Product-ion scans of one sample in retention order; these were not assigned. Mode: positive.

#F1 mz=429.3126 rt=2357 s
90.9773 ... 2, 156.9990 ... 2, 158.9637 ... 11, 226.9508 ... 4, 267.0027 ... 1, 295.1595 ... 2, 301.1368 ... 1, 312.3026 ... 1, 427.0638 ... 1, 427.2931 ... 1, 429.3176 ... 100

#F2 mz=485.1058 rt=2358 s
105.0736 ... 3, 144.9300 ... 3, 153.0230 ... 3, 178.1035 ... 3, 199.0986 ... 4, 223.0592 ... 2, 224.0874 ... 3, 225.0600 ... 11, 226.0570 ... 3, 227.0443 ... 4, 228.0431 ... 3, 257.1250 ... 3, 281.0549 ... 2, 283.0435 ... 2, 284.0616 ... 3, 286.7455 ... 3, 287.0049 ... 3, 299.0674 ... 2, 299.2150 ... 3, 300.0627 ... 2, 301.0619 ... 6, 302.0599 ... 5, 305.2157 ... 3, 353.2699 ... 3, 357.0669 ... 2, 385.2977 ... 3, 391.3002 ... 3, 421.2289 ... 2, 470.1564 ... 3, 482.2330 ... 3, 482.2699 ... 4, 483.2074 ... 4, 483.2519 ... 2, 483.3688 ... 3, 485.1116 ... 100

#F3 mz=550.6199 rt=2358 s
110.1057 ... 1, 193.0642 ... 1, 207.0388 ... 1, 209.0497 ... 1, 223.0913 ... 1, 226.9447 ... 1, 298.3481 ... 1, 299.3449 ... 1, 310.1929 ... 1, 344.2431 ... 1, 345.2362 ... 1, 429.3275 ... 1, 464.3412 ... 1, 467.1089 ... 1, 481.2696 ... 1, 482.2625 ... 1, 485.1111 ... 7, 486.1110 ... 5, 487.1021 ... 1, 503.2393 ... 1, 536.1625 ... 1, 550.6277 ... 100

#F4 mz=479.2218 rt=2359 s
53.0116 ... 4, 101.0428 ... 5, 149.0470 ... 9, 207.0329 ... 19, 208.0341 ... 4, 223.0640 ... 100, 224.0608 ... 16, 225.0430 ... 50, 226.0447 ... 12, 227.0228 ... 4, 230.0075 ... 5, 266.9982 ... 8, 281.0517 ... 40, 282.0534 ... 13, 283.0321 ... 4, 285.0121 ... 25, 286.0070 ... 6, 298.0948 ... 4, 299.0620 ... 67, 300.0618 ... 20, 301.0607 ... 18, 302.0674 ... 4, 302.2148 ... 5, 303.0133 ... 4, 355.0666 ... 13, 357.0797 ... 7, 359.0230 ... 6, 373.0999 ... 5, 374.3122 ... 4, 411.3145 ... 5, 461.3852 ... 4, 476.3072 ... 4, 477.2424 ... 4, 477.3175 ... 13

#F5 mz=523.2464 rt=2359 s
177.0886 ... 6, 200.9558 ... 6, 227.1966 ... 6, 322.1711 ... 7, 345.1290 ... 7, 458.3237 ... 6, 521.2126 ... 15, 521.2572 ... 15, 521.3333 ... 7, 523.2528 ... 100

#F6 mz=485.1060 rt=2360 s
116.1004 ... 4, 158.9660 ... 4, 167.0536 ... 5, 208.0333 ... 3, 223.0606 ... 9, 224.0744 ... 4, 225.0551 ... 7, 227.0372 ... 8, 228.0432 ... 3, 282.0485 ... 3, 283.0555 ... 5, 284.0523 ... 4, 286.1406 ... 3, 287.0080 ... 6, 299.0683 ... 4, 300.0621 ... 6, 301.0596 ... 7, 302.0651 ... 2, 349.1830 ... 5, 357.0668 ... 3, 361.0304 ... 3, 482.2346 ... 8, 482.2659 ... 4, 483.2372 ... 3, 483.3579 ... 2, 485.1127 ... 100

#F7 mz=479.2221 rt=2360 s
149.0446 ... 23, 167.0587 ... 20, 177.0971 ... 8, 193.0116 ... 8, 207.0342 ... 20, 208.0314 ... 7, 210.0457 ... 7, 214.1432 ... 8, 223.0641 ... 96, 224.0284 ... 6, 224.0678 ... 23, 225.0423 ... 69, 226.0526 ... 14, 228.0222 ... 7, 267.0029 ... 6, 281.0510 ... 33, 282.0516 ... 10, 283.2720 ... 6, 285.0112 ... 13, 286.0060 ... 7, 287.0060 ... 8, 289.0303 ... 6, 299.0615 ... 100, 300.0626 ... 29, 301.0579 ... 23, 316.1650 ... 8, 355.0670 ... 13, 356.0741 ... 9, 357.0593 ... 10, 359.0292 ... 11, 374.0747 ... 6, 393.3138 ... 7, 447.3408 ... 8, 475.3586 ... 7, 477.2292 ... 11, 477.3020 ... 11

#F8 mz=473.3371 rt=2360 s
130.9920 ... 87, 135.0073 ... 80, 137.0096 ... 67, 158.9735 ... 67, 171.0175 ... 70, 189.0990 ... 80, 190.0973 ... 73, 195.0501 ... 70, 200.9535 ... 100, 221.0870 ... 57, 223.1989 ... 77, 251.1349 ... 63, 471.2847 ... 53, 471.3238 ... 93

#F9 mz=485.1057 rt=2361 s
116.0533 ... 5, 158.9610 ... 4, 208.0648 ... 4, 223.0659 ... 4, 223.0978 ... 4, 224.0657 ... 7, 225.0458 ... 4, 226.0447 ... 5, 227.0471 ... 2, 282.0472 ... 3, 283.0524 ... 2, 286.0125 ... 3, 287.0359 ... 4, 294.1845 ... 3, 298.0783 ... 4, 299.0694 ... 3, 300.0659 ... 4, 301.0591 ... 4, 349.1778 ... 2, 441.3029 ... 3, 482.2282 ... 10, 483.2310 ... 4, 483.2744 ... 3, 485.1110 ... 100

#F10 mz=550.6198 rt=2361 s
185.0377 ... 15, 187.0609 ... 15, 210.0478 ... 24, 226.9485 ... 21, 263.1611 ... 15, 265.9586 ... 15, 284.2902 ... 15, 298.3481 ... 37, 299.0610 ... 15, 299.3636 ... 15, 301.1346 ... 16, 326.3034 ... 15, 383.1969 ... 14, 389.3017 ... 15, 407.2739 ... 12, 481.2701 ... 49, 485.1120 ... 100, 485.2284 ... 15, 485.5131 ... 15, 486.1150 ... 18, 487.1156 ... 20, 499.3988 ... 17

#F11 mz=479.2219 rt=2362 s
104.9822 ... 9, 133.0894 ... 13, 136.0070 ... 9, 138.9796 ... 12, 140.1047 ... 12, 162.9441 ... 11, 181.1580 ... 11, 207.0394 ... 21, 223.0641 ... 100, 224.0734 ... 8, 225.0439 ... 51, 226.0452 ... 22, 227.0459 ... 16, 281.0527 ... 33, 283.0330 ... 14, 283.0578 ... 9, 285.0083 ... 9, 298.0749 ... 9, 299.0616 ... 81, 300.0654 ... 50, 301.0553 ... 18, 301.1001 ... 17, 303.0198 ... 8, 348.9377 ... 11, 354.2693 ... 10, 355.0723 ... 23, 356.0755 ... 16, 357.0853 ... 9, 359.0321 ... 8, 365.1525 ... 11, 394.2054 ... 10, 409.1689 ... 11, 438.3071 ... 9, 441.2927 ... 22, 477.2389 ... 12, 477.3224 ... 14

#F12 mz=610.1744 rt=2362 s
135.0054 ... 8, 147.0673 ... 24, 149.0466 ... 15, 167.0584 ... 25, 200.9496 ... 12, 221.0859 ... 25, 222.0878 ... 6, 223.0806 ... 6, 239.0956 ... 70, 240.0965 ... 13, 241.0902 ... 19, 264.2686 ... 6, 267.0016 ... 9, 268.9844 ... 16, 270.9759 ... 10, 281.0508 ... 23, 283.0290 ... 6, 285.0118 ... 29, 286.0098 ... 9, 287.0093 ... 9, 299.0620 ... 49, 300.0626 ... 17, 301.0658 ... 7, 355.0706 ... 100, 356.0711 ... 55, 357.0724 ... 27, 358.0647 ... 9, 371.1039 ... 14, 373.0792 ... 14, 374.0779 ... 8, 400.9865 ... 9, 415.0359 ... 17, 418.9961 ... 13, 420.0012 ... 8, 420.9983 ... 10, 489.0551 ... 10

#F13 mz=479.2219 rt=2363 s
107.0724 ... 2, 207.0340 ... 2, 209.0379 ... 2, 223.0649 ... 12, 224.0649 ... 4, 225.0440 ... 6, 227.2088 ... 2, 230.0771 ... 2, 271.9714 ... 2, 273.1762 ... 2, 281.0518 ... 3, 285.0133 ... 2, 299.0646 ... 4, 300.0613 ... 3, 301.0566 ... 1, 301.1341 ... 2, 343.2186 ... 3, 345.1885 ... 2, 355.0750 ... 3, 356.0787 ... 2, 359.0316 ... 2, 439.3519 ... 2, 441.2996 ... 1, 476.8806 ... 2, 477.2407 ... 4, 477.3189 ... 4, 479.2289 ... 100

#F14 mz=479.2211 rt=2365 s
104.0227 ... 62, 161.0283 ... 56, 166.9533 ... 65, 223.0604 ... 100, 224.0689 ... 71, 225.0429 ... 68, 225.0754 ... 68, 229.1283 ... 59, 267.0001 ... 47, 281.0544 ... 62, 286.0025 ... 65, 299.0632 ... 82, 300.0623 ... 56, 335.1044 ... 62, 346.1759 ... 56, 355.0725 ... 50, 399.3104 ... 56, 437.2918 ... 68, 476.3371 ... 62, 477.2352 ... 50, 477.3110 ... 82

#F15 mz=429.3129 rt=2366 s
90.9768 ... 3, 134.0519 ... 2, 158.9646 ... 11, 226.9524 ... 2, 247.1327 ... 1, 289.1546 ... 1, 317.1407 ... 1, 324.3184 ... 1, 380.0621 ... 1, 427.2579 ... 1, 427.3151 ... 1, 429.3192 ... 100

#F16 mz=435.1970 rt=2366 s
203.0357 ... 100, 249.0745 ... 95, 255.0535 ... 90, 261.1483 ... 95, 399.2737 ... 95, 433.1675 ... 100, 433.2064 ... 90, 433.2935 ... 86

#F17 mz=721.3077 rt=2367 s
177.0905 ... 6, 178.0982 ... 3, 226.9527 ... 4, 243.9401 ... 2, 244.1597 ... 2, 244.9242 ... 1, 275.1843 ... 1, 277.1768 ... 2, 294.9482 ... 1, 312.0430 ... 1, 336.9206 ... 1, 345.1359 ... 2, 362.9239 ... 1, 377.1965 ... 2, 378.2192 ... 2, 391.2805 ... 1, 399.1782 ... 2, 400.1797 ... 1, 506.2416 ... 2, 545.2381 ... 1, 578.5157 ... 1, 584.5036 ... 1, 599.2836 ... 1, 600.2801 ... 1, 653.4162 ... 2, 684.3774 ... 2, 718.5154 ... 2, 721.3170 ... 100

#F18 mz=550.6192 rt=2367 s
121.1019 ... 33, 135.0052 ... 31, 179.1772 ... 34, 195.0468 ... 41, 208.9458 ... 33, 209.0521 ... 33, 227.0228 ... 38, 298.3420 ... 24, 301.1373 ... 40, 383.2108 ... 100, 407.2715 ... 69, 481.2608 ... 64, 482.2626 ... 29, 482.7950 ... 33, 485.3455 ... 34, 486.1167 ... 36, 492.3531 ... 33, 525.6070 ... 41, 546.7607 ... 28, 548.3163 ... 33, 548.5864 ... 34

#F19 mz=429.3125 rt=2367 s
111.0465 ... 11, 137.0591 ... 9, 143.0142 ... 10, 158.9640 ... 100, 226.9495 ... 22, 259.2176 ... 12, 368.3617 ... 10, 390.2625 ... 9, 427.2661 ... 7, 427.3049 ... 15, 427.3933 ... 12

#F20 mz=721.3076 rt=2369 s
158.9686 ... 4, 164.0017 ... 4, 177.0924 ... 13, 178.0954 ... 3, 184.0757 ... 9, 205.0927 ... 4, 226.9553 ... 12, 242.9268 ... 5, 243.9473 ... 3, 270.9841 ... 4, 312.0385 ... 4, 345.1512 ... 5, 362.9289 ... 7, 377.2024 ... 4, 378.1971 ... 7, 378.9141 ... 4, 411.2995 ... 4, 430.9198 ... 3, 579.5264 ... 6, 653.3486 ... 4, 691.9113 ... 4, 718.5895 ... 3, 721.3160 ... 100

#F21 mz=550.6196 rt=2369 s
142.9409 ... 82, 155.1411 ... 51, 179.1487 ... 49, 209.1160 ... 49, 226.9563 ... 59, 264.9318 ... 49, 268.1488 ... 51, 298.3463 ... 77, 407.2751 ... 44, 462.3351 ... 51, 481.2617 ... 100, 482.2582 ... 38, 544.8500 ... 51, 547.5037 ... 36

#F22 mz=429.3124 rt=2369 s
90.9795 ... 32, 153.0210 ... 11, 158.9656 ... 100, 226.9537 ... 37, 260.1648 ... 13, 310.2848 ... 9, 311.2963 ... 9, 317.1438 ... 16, 427.2715 ... 13, 427.3016 ... 15

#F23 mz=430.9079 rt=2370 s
90.9787 ... 7, 149.0187 ... 4, 158.9638 ... 54, 159.9688 ... 6, 169.9030 ... 6, 226.9494 ... 21, 227.8242 ... 5, 227.9713 ... 4, 231.0861 ... 4, 254.2579 ... 5, 311.2975 ... 9, 317.1312 ... 7, 424.5180 ... 6, 428.2296 ... 5, 429.2608 ... 5, 429.3197 ... 100

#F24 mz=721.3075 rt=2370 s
158.9661 ... 6, 164.0074 ... 5, 174.9393 ... 4, 184.0754 ... 12, 226.9548 ... 14, 242.9319 ... 3, 243.9462 ... 5, 244.9814 ... 6, 247.0867 ... 5, 270.9759 ... 4, 294.9359 ... 4, 295.2190 ... 5, 362.9189 ... 3, 375.2835 ... 5, 495.4524 ... 4, 523.4138 ... 5, 577.5330 ... 3, 600.2846 ... 3, 721.3179 ... 100

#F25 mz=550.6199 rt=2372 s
193.0541 ... 45, 194.0582 ... 70, 226.9544 ... 100, 237.1449 ... 42, 293.1451 ... 61, 301.1449 ... 67, 309.2103 ... 58, 355.0743 ... 58, 394.2211 ... 64, 407.2726 ... 70, 467.3419 ... 61, 481.2628 ... 94, 482.2637 ... 51, 486.1090 ... 94, 548.0336 ... 58, 548.6223 ... 55

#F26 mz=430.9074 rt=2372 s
90.9777 ... 11, 158.9644 ... 70, 160.9627 ... 7, 169.1210 ... 7, 189.0077 ... 5, 190.1219 ... 6, 226.9507 ... 28, 227.9500 ... 6, 235.0838 ... 7, 260.1666 ... 11, 309.2777 ... 6, 311.2909 ... 11, 313.2090 ... 7, 353.2370 ... 7, 429.2153 ... 5, 429.2662 ... 5, 429.3188 ... 100

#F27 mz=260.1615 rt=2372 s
147.0686 ... 6, 174.0540 ... 6, 175.0641 ... 100, 176.0680 ... 9, 187.0582 ... 4, 188.0710 ... 7, 189.0799 ... 12, 260.1653 ... 87

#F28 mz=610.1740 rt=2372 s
133.0848 ... 10, 147.0670 ... 9, 149.0464 ... 32, 150.0458 ... 9, 167.0549 ... 32, 200.9523 ... 11, 221.0846 ... 25, 223.0822 ... 8, 226.9510 ... 8, 239.0967 ... 40, 240.0940 ... 17, 241.0910 ... 8, 266.9942 ... 10, 270.9791 ... 15, 281.0526 ... 21, 283.0490 ... 12, 285.0127 ... 25, 286.0105 ... 12, 287.0043 ... 13, 299.0630 ... 75, 300.0686 ... 13, 326.9698 ... 7, 355.0708 ... 100, 356.0717 ... 43, 357.0692 ... 23, 358.0662 ... 10, 362.9217 ... 8, 371.1022 ... 8, 373.0812 ... 14, 400.9819 ... 11, 401.9838 ... 10, 415.0351 ... 23, 416.0452 ... 12, 418.9967 ... 13, 420.9986 ... 8, 491.0581 ... 9

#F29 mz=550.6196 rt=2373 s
138.0670 ... 74, 149.0623 ... 54, 193.0586 ... 63, 209.0532 ... 49, 265.9685 ... 54, 298.3444 ... 63, 343.2303 ... 66, 468.1981 ... 54, 481.2607 ... 100, 504.2676 ... 57, 548.5927 ... 57

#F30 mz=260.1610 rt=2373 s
130.0629 ... 5, 146.0583 ... 6, 147.0722 ... 17, 174.0541 ... 5, 175.0633 ... 100, 176.0687 ... 15, 186.0651 ... 5, 188.0683 ... 13, 189.0795 ... 13, 203.0873 ... 4, 260.1644 ... 99

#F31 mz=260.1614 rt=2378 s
105.0535 ... 4, 120.0847 ... 5, 130.0649 ... 15, 133.0504 ... 4, 146.0587 ... 8, 147.0677 ... 21, 148.0661 ... 5, 159.0713 ... 5, 162.0534 ... 5, 175.0636 ... 100, 176.0673 ... 20, 186.0574 ... 7, 188.0721 ... 24, 189.0874 ... 5, 189.1444 ... 4, 192.0625 ... 4, 200.1071 ... 7, 202.0843 ... 8, 216.1087 ... 4, 217.1096 ... 6, 249.1724 ... 5

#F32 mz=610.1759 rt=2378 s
135.0060 ... 5, 147.0654 ... 11, 149.0458 ... 16, 158.9677 ... 5, 167.0553 ... 6, 221.0867 ... 18, 225.0426 ... 7, 239.0978 ... 36, 240.0941 ... 15, 241.0909 ... 5, 267.0008 ... 10, 270.9792 ... 8, 281.0489 ... 12, 282.0511 ... 5, 283.0322 ... 6, 285.0137 ... 16, 286.0178 ... 4, 287.0077 ... 10, 299.0624 ... 30, 301.0624 ... 5, 303.0226 ... 5, 344.9742 ... 6, 355.0701 ... 100, 356.0687 ... 33, 357.0711 ... 25, 358.0769 ... 9, 371.1057 ... 6, 373.0790 ... 8, 374.0978 ... 4, 400.9904 ... 5, 401.9851 ... 5, 415.0382 ... 9, 419.0010 ... 10, 419.9949 ... 6, 420.9829 ... 11, 489.0583 ... 5

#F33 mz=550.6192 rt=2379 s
139.0874 ... 45, 158.9659 ... 43, 194.0544 ... 43, 209.0429 ... 39, 210.0398 ... 52, 270.2464 ... 52, 293.1383 ... 43, 301.1759 ... 43, 313.1834 ... 39, 344.2262 ... 30, 345.2212 ... 36, 379.1758 ... 55, 481.2604 ... 100, 482.2686 ... 39, 547.3519 ... 50, 548.4852 ... 52

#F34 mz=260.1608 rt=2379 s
146.0589 ... 9, 147.0684 ... 16, 175.0630 ... 100, 176.0712 ... 14, 186.0526 ... 9, 188.0721 ... 9, 189.0773 ... 11, 203.0881 ... 6

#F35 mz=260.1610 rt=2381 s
146.0585 ... 6, 147.0676 ... 12, 175.0630 ... 100, 176.0654 ... 4, 188.0715 ... 13, 189.0776 ... 4, 260.1646 ... 72

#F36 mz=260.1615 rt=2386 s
146.0601 ... 8, 147.0666 ... 8, 163.0558 ... 4, 175.0640 ... 100, 176.0665 ... 22, 188.0720 ... 23, 189.0767 ... 7, 215.1220 ... 5

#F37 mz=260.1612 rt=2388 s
130.0656 ... 8, 146.0579 ... 10, 147.0656 ... 8, 158.0633 ... 4, 162.0530 ... 5, 175.0630 ... 100, 176.0672 ... 9, 177.0617 ... 4, 186.0569 ... 6, 188.0690 ... 9, 189.0747 ... 5, 260.1642 ... 92

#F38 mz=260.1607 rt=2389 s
117.0531 ... 4, 146.0598 ... 13, 147.0694 ... 8, 162.0612 ... 6, 175.0619 ... 100, 176.0642 ... 12, 186.0565 ... 7, 188.0695 ... 9, 189.0771 ... 10, 260.1641 ... 99

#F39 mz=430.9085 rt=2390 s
133.0869 ... 8, 158.9650 ... 100, 159.9689 ... 7, 184.0758 ... 7, 226.9478 ... 31, 247.2049 ... 8, 275.1252 ... 8, 311.2944 ... 26, 313.3053 ... 9, 393.3055 ... 6, 429.3162 ... 36, 429.3725 ... 7

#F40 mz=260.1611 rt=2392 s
132.0752 ... 4, 134.0631 ... 5, 146.0608 ... 10, 147.0690 ... 16, 161.0436 ... 4, 175.0633 ... 100, 176.0677 ... 24, 177.0681 ... 6, 188.0708 ... 21, 189.0808 ... 10, 193.1388 ... 4, 200.0864 ... 5, 202.0871 ... 5, 214.1665 ... 4

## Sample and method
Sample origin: Pseudomonas aeruginosa
Acquired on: maXis
Preparation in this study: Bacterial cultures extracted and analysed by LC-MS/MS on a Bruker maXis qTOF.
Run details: genotype: wild type; strain: PAO1; treatment: phenazine-1-carboxamide
Data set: Paeruginosa PAO1 - PhzF2 metabolomics
